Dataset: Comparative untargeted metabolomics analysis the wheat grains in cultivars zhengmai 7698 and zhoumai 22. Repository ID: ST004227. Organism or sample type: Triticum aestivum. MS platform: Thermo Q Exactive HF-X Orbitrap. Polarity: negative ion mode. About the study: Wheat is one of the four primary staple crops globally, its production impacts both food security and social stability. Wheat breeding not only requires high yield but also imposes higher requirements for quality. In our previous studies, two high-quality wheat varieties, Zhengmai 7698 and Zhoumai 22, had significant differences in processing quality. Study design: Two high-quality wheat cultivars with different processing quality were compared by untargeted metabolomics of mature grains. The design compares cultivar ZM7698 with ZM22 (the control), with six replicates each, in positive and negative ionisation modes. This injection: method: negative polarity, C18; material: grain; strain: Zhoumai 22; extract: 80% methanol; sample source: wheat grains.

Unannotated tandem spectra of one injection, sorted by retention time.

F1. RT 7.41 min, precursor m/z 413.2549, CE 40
392.9970  100, 221.7487  80, 352.9885  71, 345.1287  65, 146.9614  64, 372.9968  60, 240.9928  46, 308.2711  39, 192.2329  38, 301.0079  35

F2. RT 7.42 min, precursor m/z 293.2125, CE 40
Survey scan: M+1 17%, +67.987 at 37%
209.1542  100, 96.9591  96, 275.2017  81, 89.0233  79, 157.0110  60, 215.0621  43, 215.0354  41, 225.1894  27, 252.9939  25, 157.0874  14

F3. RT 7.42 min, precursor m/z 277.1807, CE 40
277.1837  100, 256.9876  13, 192.9905  10, 205.1608  9, 228.9911  8, 216.9924  8, 134.0373  8, 221.7510  7, 233.1562  7, 140.9960  6

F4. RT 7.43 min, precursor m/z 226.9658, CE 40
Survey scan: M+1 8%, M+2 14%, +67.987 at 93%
158.9777  100, 130.9826  78, 114.9879  15, 102.9874  12, 217.1388  11, 206.9896  10, 142.9932  9, 178.9940  9, 86.9933  8, 163.0002  8

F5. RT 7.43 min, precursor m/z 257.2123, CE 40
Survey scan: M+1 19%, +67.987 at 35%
257.2123  100, 216.9907  7, 83.0497  3, 236.9990  3, 228.9917  3, 140.9966  3, 102.9999  2, 211.2084  2, 92.9952  2

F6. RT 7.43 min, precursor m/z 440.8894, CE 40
174.9552  100, 304.9139  92, 216.2257  75, 146.9603  54, 300.9943  29, 421.0027  10, 400.9883  9, 236.9514  9, 369.0939  9, 419.8018  9

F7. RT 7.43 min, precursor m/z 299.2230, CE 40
299.2232  100, 214.2290  76, 278.9910  25, 238.9964  13, 282.9996  12, 259.0010  11, 253.2197  10, 94.9246  10, 232.9852  8, 218.9881  8

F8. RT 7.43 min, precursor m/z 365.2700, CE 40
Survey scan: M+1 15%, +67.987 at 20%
347.2601  100, 365.2710  61, 300.9918  30, 160.9750  23, 278.9904  12, 132.9813  11, 344.9827  10, 228.9661  8, 324.9927  8, 304.9873  5

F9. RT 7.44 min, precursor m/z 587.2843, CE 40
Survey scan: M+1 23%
587.2831  100, 271.2280  46, 152.9949  38, 78.9579  25, 241.0162  21, 300.9940  13, 110.9760  12, 112.9856  10, 178.9646  7, 315.2573  6

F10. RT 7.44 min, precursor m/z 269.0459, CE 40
269.0456  100, 241.0497  18, 228.9880  18, 251.2011  14, 248.9967  13, 132.9797  8, 171.0466  8, 240.9922  6, 197.0619  5, 225.1884  4

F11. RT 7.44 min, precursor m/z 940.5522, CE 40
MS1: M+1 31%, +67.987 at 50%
301.0050  100, 221.7468  64, 300.9476  42, 416.7518  37, 866.7316  29, 211.7859  29, 205.1281  28

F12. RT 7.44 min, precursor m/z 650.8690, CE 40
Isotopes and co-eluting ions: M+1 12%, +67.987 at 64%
301.0044  100, 300.9624  28, 241.7543  15, 76.0873  14

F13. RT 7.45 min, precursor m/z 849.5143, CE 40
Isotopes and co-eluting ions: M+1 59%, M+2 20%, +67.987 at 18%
214.9859  100, 300.9778  28, 78.9581  16, 406.9741  11, 585.9469  10, 491.9257  10, 240.9442  9, 764.3603  9, 65.0359  9, 172.0786  9

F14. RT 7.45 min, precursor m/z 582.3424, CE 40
213.9556  100, 174.9555  60, 522.3209  44, 146.9604  29, 242.9429  27, 297.2485  25, 301.0034  23, 310.9366  15, 183.1408  10, 78.9583  9

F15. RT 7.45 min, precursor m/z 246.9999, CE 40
247.0010  100, 110.9746  59, 226.9928  51, 150.9533  46, 178.9923  43, 178.9475  36, 199.0009  27, 206.9896  24, 140.9959  13, 122.9584  12

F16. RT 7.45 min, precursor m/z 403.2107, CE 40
335.2230  100, 403.2104  54, 253.0504  34, 247.2098  20, 300.9763  19, 290.2147  10, 362.9989  8, 112.9860  8, 316.9890  7, 322.9978  7

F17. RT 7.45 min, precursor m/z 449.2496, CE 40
152.9948  100, 300.9779  59, 78.9585  40, 381.2716  27, 174.9574  26, 112.9855  25, 313.2408  19, 428.9943  15, 381.2229  14, 244.9481  14

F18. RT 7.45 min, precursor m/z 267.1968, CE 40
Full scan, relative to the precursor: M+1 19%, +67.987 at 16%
267.1966  100, 98.9556  6, 226.9963  6, 178.9944  5, 247.0029  5, 216.9921  5, 206.9901  4, 199.0019  2, 140.9959  2, 127.1131  2

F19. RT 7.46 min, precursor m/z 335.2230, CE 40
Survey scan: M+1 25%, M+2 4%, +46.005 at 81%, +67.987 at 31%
335.2229  100, 216.1130  11, 267.1969  7, 317.2158  3, 314.9904  3, 289.1831  3, 300.9824  2, 294.9829  2, 266.9878  2, 228.9908  2

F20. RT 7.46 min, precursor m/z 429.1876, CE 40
214.0814  100, 112.9843  44, 157.0105  37, 293.2168  33, 89.0239  31, 361.2049  31, 214.0559  27, 301.0063  26, 408.9975  15, 293.1822  14

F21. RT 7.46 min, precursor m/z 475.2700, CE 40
161.0236  100, 417.2355  20, 133.0295  19, 300.9797  17, 313.2415  9, 455.0017  7, 395.0000  7, 112.9858  5, 135.0448  5

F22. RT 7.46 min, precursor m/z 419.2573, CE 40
283.2645  100, 152.9968  23, 301.0014  21, 99.0085  15, 98.0005  12, 378.9930  12, 398.9956  11, 358.0262  8, 401.2289  7, 338.9954  7

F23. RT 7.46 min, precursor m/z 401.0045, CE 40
400.9986  100, 112.9860  70, 340.9909  57, 300.9840  41, 361.0003  29, 160.7961  18, 380.9852  17, 53.9832  17, 60.9627  16

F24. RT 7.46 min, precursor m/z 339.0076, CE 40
214.1100  100, 96.9590  40, 300.9882  34, 214.0841  24, 318.9846  21, 298.9964  21, 290.9885  19, 278.9868  16, 183.0130  16, 221.1194  11

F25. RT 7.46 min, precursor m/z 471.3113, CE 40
471.3169  100, 214.0928  95, 335.2266  67, 109.0658  62, 403.2176  54, 214.1305  39, 221.7578  31, 451.0057  29, 300.9764  28, 214.0515  27

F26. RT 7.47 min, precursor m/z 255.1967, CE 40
255.1997  100, 186.9395  12, 235.0028  11, 214.9954  11, 92.9952  7, 194.9892  7, 78.9582  5, 206.9887  4, 170.9876  4, 215.0155  4

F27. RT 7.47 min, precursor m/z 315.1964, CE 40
315.2000  100, 110.9746  43, 215.2470  32, 313.2388  28, 297.2430  28, 178.9470  18, 266.9857  16, 150.9547  13, 300.9762  11, 178.9644  11

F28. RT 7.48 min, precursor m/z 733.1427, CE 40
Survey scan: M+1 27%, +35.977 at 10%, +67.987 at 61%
300.9739  100, 167.1961  53, 78.9280  48, 681.4872  45, 429.0139  40, 67.9376  36

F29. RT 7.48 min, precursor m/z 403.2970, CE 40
403.2969  100, 335.2229  68, 214.1336  43, 247.2072  30, 300.9957  15, 214.1078  13, 290.2174  10, 382.9943  8, 362.9948  6, 361.2904  5

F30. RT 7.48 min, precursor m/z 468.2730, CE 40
213.8391  100, 271.2285  94, 468.2733  93, 300.9761  20, 78.9584  10, 196.0384  9, 112.9855  8, 268.9881  6, 271.2602  5

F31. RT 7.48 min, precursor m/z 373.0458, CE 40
357.0143  100, 225.0081  53, 373.0502  38, 174.9555  36, 208.9764  30, 301.2184  29, 146.9603  29, 304.9135  28, 300.9816  17, 358.9973  17

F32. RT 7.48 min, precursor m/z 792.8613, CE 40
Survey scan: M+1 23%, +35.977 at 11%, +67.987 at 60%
301.0020  100, 710.9495  34, 447.5186  23, 673.7783  20, 489.5546  20, 279.9966  20, 77.0353  17

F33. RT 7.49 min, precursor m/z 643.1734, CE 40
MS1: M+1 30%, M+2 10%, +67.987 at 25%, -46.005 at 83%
300.9735  100, 301.0138  61, 597.1746  46, 136.9855  43, 169.8869  42, 98.9813  37, 407.1961  37, 176.9685  36, 177.0788  34

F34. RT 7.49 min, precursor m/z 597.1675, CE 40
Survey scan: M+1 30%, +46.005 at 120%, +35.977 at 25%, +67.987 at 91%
597.1677  100, 136.9846  76, 529.1790  56, 479.2032  29, 300.9956  20, 461.1920  16, 301.2220  13, 299.2048  6, 71.0132  6, 112.9857  4

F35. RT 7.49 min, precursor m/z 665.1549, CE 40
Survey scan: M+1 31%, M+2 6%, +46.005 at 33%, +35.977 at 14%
597.1768  100, 136.9857  60, 301.0098  54, 529.1796  26, 275.9433  23, 63.8999  18

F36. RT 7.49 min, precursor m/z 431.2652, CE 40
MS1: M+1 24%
213.9343  100, 158.9776  64, 213.9081  43, 226.9653  41, 301.0012  40, 295.2319  34, 130.9842  32, 411.0068  25, 293.2165  18, 390.9869  17

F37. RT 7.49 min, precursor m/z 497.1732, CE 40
497.1761  100, 112.9847  62, 161.0238  61, 361.1986  51, 300.9862  29, 439.2175  25, 115.0036  16, 293.2167  15, 89.0240  13, 157.0122  13

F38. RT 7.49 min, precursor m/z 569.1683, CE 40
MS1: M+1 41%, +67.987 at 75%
501.1824  100, 569.1663  68, 300.9854  21, 501.2591  9, 473.1887  7, 249.9030  7

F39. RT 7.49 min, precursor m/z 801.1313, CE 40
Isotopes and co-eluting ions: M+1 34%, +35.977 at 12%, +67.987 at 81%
300.9677  100, 221.7544  68, 301.0196  66, 270.9757  38, 495.4343  37

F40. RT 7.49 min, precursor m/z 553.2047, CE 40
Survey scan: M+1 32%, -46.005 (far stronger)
507.2025  100, 301.0121  74, 300.9682  55, 485.2121  45, 439.2153  34, 417.2325  26, 553.2037  20, 183.8129  18, 212.8633  18, 301.7601  17

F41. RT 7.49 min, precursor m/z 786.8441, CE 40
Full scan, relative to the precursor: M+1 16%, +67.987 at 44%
300.9794  100, 710.8741  36, 710.7406  30, 699.8160  20, 358.9218  18, 533.6961  18, 125.9398  17

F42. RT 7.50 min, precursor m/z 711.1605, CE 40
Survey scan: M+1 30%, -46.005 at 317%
300.9736  100, 301.0154  58, 374.4288  30, 243.2431  25, 57.0153  23

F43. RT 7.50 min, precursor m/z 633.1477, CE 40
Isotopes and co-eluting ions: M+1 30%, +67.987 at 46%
301.0093  100, 300.9644  69, 62.5363  37, 62.5329  36, 335.5552  24, 477.6980  22, 120.7372  21, 52.1157  17

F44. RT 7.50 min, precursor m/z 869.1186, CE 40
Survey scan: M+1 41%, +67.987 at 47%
301.0069  100, 300.9594  44, 314.7448  26, 710.7985  25, 202.1216  23, 306.7237  22

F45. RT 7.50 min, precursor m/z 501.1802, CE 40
501.1811  100, 215.0667  39, 300.9872  11, 473.1816  4, 455.1739  4, 172.9769  4, 192.2205  3

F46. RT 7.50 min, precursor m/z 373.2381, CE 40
373.2385  100, 357.0137  85, 225.0071  44, 208.9758  30, 215.9313  21, 174.9554  18, 301.2167  18, 304.9131  13, 146.9601  12, 358.9923  10

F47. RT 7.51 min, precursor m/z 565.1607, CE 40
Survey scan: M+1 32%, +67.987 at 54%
112.9846  100, 300.9843  53, 497.1772  46, 361.1999  45, 439.2185  16, 157.0124  16, 180.9740  16, 497.2528  14, 89.0241  13, 248.9629  13

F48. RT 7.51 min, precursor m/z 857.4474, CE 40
214.0741  100, 300.9789  21, 417.2331  9, 488.4466  7, 78.9583  7, 279.2336  6, 178.0526  6, 150.8194  6, 328.1405  5

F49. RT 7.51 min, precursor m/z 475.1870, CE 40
161.0237  100, 417.2278  29, 475.1933  23, 133.0283  16, 313.2382  9, 301.0100  7, 135.0454  5, 300.9696  4, 98.0006  3, 414.9901  2

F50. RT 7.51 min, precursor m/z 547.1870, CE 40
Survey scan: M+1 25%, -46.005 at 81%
501.1813  100, 301.0018  28, 368.6650  12

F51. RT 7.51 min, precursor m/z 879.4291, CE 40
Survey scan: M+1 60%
301.0076  100, 221.7485  74, 300.9534  51, 819.1442  36, 221.7719  35, 105.0610  32

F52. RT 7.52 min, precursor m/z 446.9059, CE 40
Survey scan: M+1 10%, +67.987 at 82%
174.9554  100, 146.9603  46, 242.9434  43, 310.9304  8, 300.9908  8, 118.9657  5, 242.9164  1, 426.9908  1, 234.2102  1

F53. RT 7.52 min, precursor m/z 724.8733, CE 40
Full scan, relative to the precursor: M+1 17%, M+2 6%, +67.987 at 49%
300.9815  100, 412.1008  36, 196.1928  33, 82.9290  32, 59.0595  27

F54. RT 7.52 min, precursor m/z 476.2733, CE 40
161.0236  100, 214.0691  64, 162.0269  47, 214.0301  40, 418.2386  37, 133.0296  20, 221.7615  20, 300.9785  15, 214.1080  14, 134.0336  12

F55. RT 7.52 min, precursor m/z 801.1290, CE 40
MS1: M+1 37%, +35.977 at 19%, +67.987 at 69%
213.8989  100, 300.9934  41, 213.9248  41, 606.7536  10, 438.4221  10, 393.0504  8, 312.0215  8, 400.7870  8, 725.8475  8, 79.8919  7

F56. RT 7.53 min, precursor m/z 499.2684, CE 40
499.2759  100, 271.2275  79, 300.9846  52, 152.9949  32, 158.9791  27, 226.9687  17, 130.9833  11, 294.9570  9, 78.9584  9, 114.9892  8

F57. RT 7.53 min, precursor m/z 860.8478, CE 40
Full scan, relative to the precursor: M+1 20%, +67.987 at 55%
300.9844  100, 174.0411  43, 510.7623  39, 171.1794  39, 438.0865  39

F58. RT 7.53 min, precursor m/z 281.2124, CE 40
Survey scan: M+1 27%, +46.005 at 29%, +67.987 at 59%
281.2162  100, 240.9886  40, 263.2013  22, 260.9995  20, 171.1028  8, 221.0051  7, 232.9839  7, 263.1775  7, 200.9988  6, 204.9904  6

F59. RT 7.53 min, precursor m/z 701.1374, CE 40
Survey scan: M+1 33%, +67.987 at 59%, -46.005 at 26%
300.9765  100, 301.0172  26, 90.1097  18, 185.8857  18

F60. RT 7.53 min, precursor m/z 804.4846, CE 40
213.9213  100, 281.2487  52, 255.2371  24, 301.0053  21, 744.5602  8, 78.9583  8, 601.0811  6, 488.3230  6, 198.7966  6, 172.7942  6

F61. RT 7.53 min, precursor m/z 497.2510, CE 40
112.9846  100, 361.2003  73, 213.9120  31, 293.2127  29, 161.0238  20, 439.2174  20, 300.9892  13, 89.0241  13, 157.0128  13, 315.1992  12

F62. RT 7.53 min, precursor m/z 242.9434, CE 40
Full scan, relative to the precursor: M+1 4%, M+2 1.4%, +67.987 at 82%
174.9554  100, 146.9603  72, 118.9652  14, 213.9146  5, 160.9762  3, 174.9913  1, 146.9879  1, 202.9922  1

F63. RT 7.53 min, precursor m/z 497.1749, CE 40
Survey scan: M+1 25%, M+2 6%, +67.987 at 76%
112.9846  100, 361.1996  76, 497.1764  47, 293.2120  32, 439.2093  22, 161.0257  18, 275.2058  13, 89.0242  12, 157.0125  12, 180.9748  11

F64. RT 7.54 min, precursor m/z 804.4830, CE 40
281.2491  100, 301.0094  47, 255.2364  40, 300.9674  29, 710.7163  21, 744.5674  19, 78.9584  12, 561.2792  11

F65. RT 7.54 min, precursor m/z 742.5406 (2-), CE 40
279.2331  100, 742.5403  81, 255.2331  35, 300.9818  18, 221.7413  11, 221.7621  10, 301.0346  7, 1329.0021  6, 1226.6515  5, 233.6630  5

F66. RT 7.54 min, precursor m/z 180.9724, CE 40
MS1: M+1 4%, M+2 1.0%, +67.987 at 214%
112.9845  100, 101.0233  3, 89.0232  3, 166.0266  3, 71.0127  2, 59.0127  2, 68.9952  1, 84.9905  1, 151.0049  1, 163.0626  1

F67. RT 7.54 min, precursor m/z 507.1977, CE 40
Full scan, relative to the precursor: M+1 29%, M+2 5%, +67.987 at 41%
507.1978  100, 439.2108  75, 115.0027  25, 301.2176  8, 71.0127  6, 136.9850  5, 99.0079  3, 300.9949  3, 421.2010  3, 299.2023  2

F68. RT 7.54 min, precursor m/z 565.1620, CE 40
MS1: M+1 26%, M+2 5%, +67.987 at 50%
112.9845  100, 216.9546  32, 361.2007  31, 293.2167  15, 180.9742  14, 497.1759  10, 157.0123  8, 300.9748  7, 89.0239  7, 278.1175  6

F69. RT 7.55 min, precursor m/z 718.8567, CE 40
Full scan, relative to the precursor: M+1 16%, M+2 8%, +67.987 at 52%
301.0030  100, 300.9617  37, 710.6720  28, 102.9664  22, 606.1632  21, 258.9931  21, 341.7503  20

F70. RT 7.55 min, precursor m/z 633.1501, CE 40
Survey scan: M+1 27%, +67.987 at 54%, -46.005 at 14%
214.9757  100, 112.9856  19, 301.0164  16, 300.9760  13, 189.8369  9, 292.2134  8, 106.1433  7

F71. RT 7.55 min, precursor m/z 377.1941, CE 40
104.9528  100, 340.0834  99, 300.9945  82, 240.9347  36, 95.0504  31, 309.2115  25, 309.1743  23, 112.9856  22, 356.9868  20, 110.9755  18

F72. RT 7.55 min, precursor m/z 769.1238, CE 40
279.2368  100, 300.9778  56, 221.7455  53, 301.0306  34, 78.9584  31, 512.9627  26, 152.9972  26, 218.2536  23

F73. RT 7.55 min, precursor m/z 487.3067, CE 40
487.3080  100, 419.2486  40, 283.2642  34, 443.3190  31, 109.0659  21, 102.9567  14, 371.2990  12, 301.0010  8, 110.1044  7, 218.7661  6

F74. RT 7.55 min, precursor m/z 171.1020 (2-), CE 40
171.1020  100, 102.9557  53, 142.9917  49, 104.9947  47, 215.2298  30, 92.9947  19, 300.9819  10, 215.2559  10, 151.0015  9, 103.0399  8

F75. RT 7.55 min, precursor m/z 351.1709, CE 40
351.1707  100, 215.0678  59, 293.2173  17, 290.9882  12, 300.9765  11, 310.9958  10, 275.2040  9, 247.0031  9, 178.9929  9, 283.1919  8

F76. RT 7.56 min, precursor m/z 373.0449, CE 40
357.0140  100, 174.9555  73, 146.9606  61, 304.9124  59, 225.0079  54, 208.9762  38, 301.0075  35, 352.9945  26, 358.9988  19, 305.1790  17

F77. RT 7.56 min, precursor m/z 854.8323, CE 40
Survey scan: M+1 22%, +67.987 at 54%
300.9804  100, 489.9990  72, 373.7949  70, 325.4020  69, 410.0357  64

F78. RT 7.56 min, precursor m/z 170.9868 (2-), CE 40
213.5057  100, 170.9888  98, 102.9557  67, 142.9917  65, 104.9946  61, 92.9947  26, 300.9913  25, 151.0016  14, 120.9911  13, 110.9755  7

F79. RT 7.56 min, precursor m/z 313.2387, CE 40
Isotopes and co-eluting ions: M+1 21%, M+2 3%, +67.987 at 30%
216.0047  100, 91.0209  84, 295.2327  43, 272.9992  37, 171.1042  36, 300.9846  31, 141.1295  27, 201.1159  25, 174.9576  25, 157.0877  25

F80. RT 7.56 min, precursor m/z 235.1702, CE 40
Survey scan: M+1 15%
235.1700  100, 216.0251  8, 214.9931  7, 194.9894  4, 166.9253  4, 166.9936  3, 59.0131  3, 138.9299  3, 191.1811  2, 128.9956  2

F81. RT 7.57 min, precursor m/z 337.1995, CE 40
269.2126  100, 337.1997  52, 300.9766  32, 297.0000  18, 316.9896  17, 132.9790  12, 268.9875  12, 291.1974  10, 256.9863  9, 301.0188  9

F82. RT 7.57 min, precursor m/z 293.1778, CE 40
275.2014  100, 235.1700  47, 195.1384  34, 293.1784  33, 223.1333  24, 256.1309  10, 171.1012  9, 96.9597  6, 59.0131  6, 121.1025  6

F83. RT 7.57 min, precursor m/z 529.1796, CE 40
529.1792  100, 461.1938  57, 136.9848  40, 300.9865  17, 78.9579  8, 159.1570  8, 189.1003  7

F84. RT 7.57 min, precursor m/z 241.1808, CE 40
110.9747  100, 104.9527  84, 241.1806  78, 154.9918  42, 220.9827  37, 59.0127  27, 169.1608  18, 221.0054  17, 192.9906  12, 200.9972  11

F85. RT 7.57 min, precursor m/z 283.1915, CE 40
283.1926  100, 239.2046  27, 242.9909  25, 216.9926  25, 262.9982  23, 166.9948  17, 214.9933  17, 183.0132  16, 194.9883  15, 221.7583  13

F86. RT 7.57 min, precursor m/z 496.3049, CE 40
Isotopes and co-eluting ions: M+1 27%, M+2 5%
271.2279  100, 496.3048  85, 78.9580  16, 224.0690  9, 216.0793  8, 225.2218  7, 155.1447  5, 99.0813  5, 216.1052  4, 168.0443  4

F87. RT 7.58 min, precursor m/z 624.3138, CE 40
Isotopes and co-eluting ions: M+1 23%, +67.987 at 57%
300.9813  100, 112.9851  20, 170.1522  17, 599.0731  15, 128.0931  13, 307.3008  13, 383.3039  13, 54.0000  13

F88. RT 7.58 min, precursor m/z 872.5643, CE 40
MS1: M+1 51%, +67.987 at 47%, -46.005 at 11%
216.3371  100, 300.9847  67, 216.3599  34, 62.3896  24, 216.3154  22, 159.1295  15, 131.6946  15, 87.4466  14, 98.3633  14, 96.3412  14

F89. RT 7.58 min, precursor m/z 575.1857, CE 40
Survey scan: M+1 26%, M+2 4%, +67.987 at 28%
507.1978  100, 439.2090  60, 215.2036  54, 115.0038  15, 575.1921  13, 300.9802  13, 529.1857  9, 136.9857  9, 215.1828  9, 301.2213  8

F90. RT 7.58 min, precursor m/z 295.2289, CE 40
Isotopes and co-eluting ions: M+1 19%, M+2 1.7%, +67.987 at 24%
278.2209  100, 159.9788  95, 131.9846  28, 227.9694  19

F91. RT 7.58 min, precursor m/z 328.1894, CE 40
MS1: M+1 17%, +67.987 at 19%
328.1894  100, 260.2020  29, 300.9771  10, 232.1735  3, 136.1134  2, 190.1240  2, 109.1490  2, 76.0349  2, 82.0052  1

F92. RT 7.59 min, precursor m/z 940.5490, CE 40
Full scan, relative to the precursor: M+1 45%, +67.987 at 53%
300.9761  100, 710.6251  52, 301.0180  32, 674.8327  23, 244.0720  22, 547.4510  21, 392.1090  21, 159.1572  20, 70.0007  19, 91.9820  19

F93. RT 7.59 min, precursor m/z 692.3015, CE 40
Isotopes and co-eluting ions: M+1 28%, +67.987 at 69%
300.9859  100, 296.2737  12, 506.0341  12, 56.9848  10

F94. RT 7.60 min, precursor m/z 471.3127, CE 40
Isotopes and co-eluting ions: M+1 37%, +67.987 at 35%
471.3080  100, 300.9839  87, 109.0658  50, 431.0019  19, 112.9856  14, 451.0040  14, 84.0873  10

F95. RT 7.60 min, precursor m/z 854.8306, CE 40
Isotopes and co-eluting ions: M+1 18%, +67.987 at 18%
301.0050  100, 711.1920  40, 300.9623  30, 130.8414  14, 286.7074  14, 199.0492  13

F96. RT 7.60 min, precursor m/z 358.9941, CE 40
215.0722  100, 291.2019  33, 313.1849  33, 338.9946  28, 290.9914  26, 300.9994  25, 112.9860  20, 222.9627  17, 318.9842  16, 254.9885  10

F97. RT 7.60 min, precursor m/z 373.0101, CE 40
174.9554  100, 357.0145  89, 304.9131  81, 146.9604  71, 91.0208  71, 215.0661  48, 305.1784  38, 225.0094  33, 208.9783  25, 300.9957  23

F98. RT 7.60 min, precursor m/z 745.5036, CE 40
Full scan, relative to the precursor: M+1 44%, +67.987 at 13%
279.2332  100, 255.2330  54, 78.9577  17, 281.2489  16, 152.9949  15, 745.5010  14, 300.9788  13, 282.2561  9, 483.2733  3, 710.2906  3

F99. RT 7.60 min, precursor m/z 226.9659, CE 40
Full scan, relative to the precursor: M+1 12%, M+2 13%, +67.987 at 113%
158.9777  100, 130.9826  82, 114.9891  15, 178.9918  12, 86.9935  11, 102.9888  10, 142.9935  10, 206.9897  9, 163.0002  9, 181.0736  7

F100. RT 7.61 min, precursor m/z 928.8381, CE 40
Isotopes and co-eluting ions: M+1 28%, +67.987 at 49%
300.9960  100, 710.2990  27, 233.2843  19, 357.0953  17, 248.0809  13

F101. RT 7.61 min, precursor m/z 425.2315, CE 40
152.9952  100, 301.0009  82, 78.9579  54, 174.9567  24, 379.1865  17, 146.9610  17, 288.9391  16, 112.9849  15, 384.9934  13, 405.0076  12

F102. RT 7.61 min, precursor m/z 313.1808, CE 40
313.1848  100, 300.9892  21, 91.0215  15, 295.2317  12, 176.9615  12, 157.0882  11, 273.0006  10, 146.9619  9, 174.9568  7, 171.1039  7

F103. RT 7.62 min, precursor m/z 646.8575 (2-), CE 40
215.2313  100, 301.0023  26, 215.2061  14, 229.9620  10, 125.4000  10, 1068.6334  9, 911.5078  9, 929.0134  9, 695.2423  9, 217.7952  9

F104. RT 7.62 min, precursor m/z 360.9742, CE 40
293.2124  100, 275.2018  27, 315.1944  22, 278.1143  12, 157.0113  12, 214.7508  9, 89.0233  9, 235.1705  8, 293.1786  5, 195.1417  5

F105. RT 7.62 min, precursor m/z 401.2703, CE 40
112.9848  100, 301.0044  65, 383.2625  51, 360.9950  37, 301.2195  37, 317.2152  32, 380.9985  31, 312.9959  28, 248.9624  27, 339.9391  25

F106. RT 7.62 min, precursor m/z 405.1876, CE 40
301.0088  100, 112.9854  58, 300.9655  47, 269.2156  42, 337.2036  38, 384.9975  26, 132.9799  26, 365.0033  23, 268.9582  20, 296.9997  19

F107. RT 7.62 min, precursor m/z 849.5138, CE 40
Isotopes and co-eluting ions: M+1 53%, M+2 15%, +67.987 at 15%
217.1648  100, 78.9585  58, 271.2310  40, 152.9962  29, 279.2352  28, 241.0142  27, 300.9997  25, 96.9688  19, 610.6907  18, 287.1756  17

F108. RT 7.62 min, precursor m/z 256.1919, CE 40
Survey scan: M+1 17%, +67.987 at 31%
74.0236  100, 256.1919  96, 216.0612  10, 212.2022  8, 216.0880  6, 178.0007  2, 214.0394  2

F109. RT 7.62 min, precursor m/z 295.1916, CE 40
295.1941  100, 158.9778  65, 130.9826  35, 277.2208  30, 251.2021  26, 215.7803  18, 226.9688  12, 114.9879  10, 277.1839  10, 169.1246  8

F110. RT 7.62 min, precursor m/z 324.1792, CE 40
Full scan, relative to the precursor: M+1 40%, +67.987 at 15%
256.1918  100, 74.0235  98, 301.0099  17, 300.9684  12, 227.1956  7, 269.1446  6, 89.8741  6, 179.7924  6

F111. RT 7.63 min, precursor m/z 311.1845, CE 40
174.9553  100, 146.9602  55, 243.1963  10, 118.9651  8, 242.9432  8, 160.9766  2, 197.1902  2, 290.9876  1, 183.0112  1, 293.2127  1

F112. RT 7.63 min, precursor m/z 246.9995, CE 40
247.0012  100, 110.9747  64, 178.9479  52, 226.9936  47, 178.9917  38, 150.9532  36, 206.9903  26, 199.0014  25, 221.7427  13, 221.7643  12

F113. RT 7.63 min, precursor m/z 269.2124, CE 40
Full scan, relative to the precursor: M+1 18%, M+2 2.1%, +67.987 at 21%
269.2124  100, 228.9881  1, 248.9968  1, 225.2245  1, 251.2050  1, 132.9794  1

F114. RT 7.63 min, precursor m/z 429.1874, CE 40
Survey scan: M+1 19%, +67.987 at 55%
214.9514  100, 112.9846  79, 361.1987  59, 157.0131  36, 89.0241  35, 293.2168  32, 275.2061  18, 300.9763  15, 388.9901  14, 315.1990  12

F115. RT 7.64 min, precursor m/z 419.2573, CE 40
283.2644  100, 152.9952  18, 300.9945  12, 378.9944  6, 358.9952  6, 399.0049  5, 102.9564  5

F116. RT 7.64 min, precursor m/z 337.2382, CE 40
269.2124  100, 291.1945  39, 337.2425  19, 300.9892  11, 335.2263  4, 305.2133  4, 319.2319  4, 276.9926  4, 316.9879  4, 269.1807  4

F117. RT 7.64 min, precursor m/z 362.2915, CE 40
294.2154  100, 158.9775  43, 300.9870  43, 316.1982  34, 276.2092  25, 226.9687  25, 130.9832  15, 279.1177  11, 96.9592  8, 203.7682  8

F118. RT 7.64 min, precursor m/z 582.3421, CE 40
174.9554  100, 522.3187  70, 214.9680  66, 146.9600  43, 297.2433  40, 242.9442  35, 310.9316  27, 300.9783  15, 301.0143  11, 378.9230  8
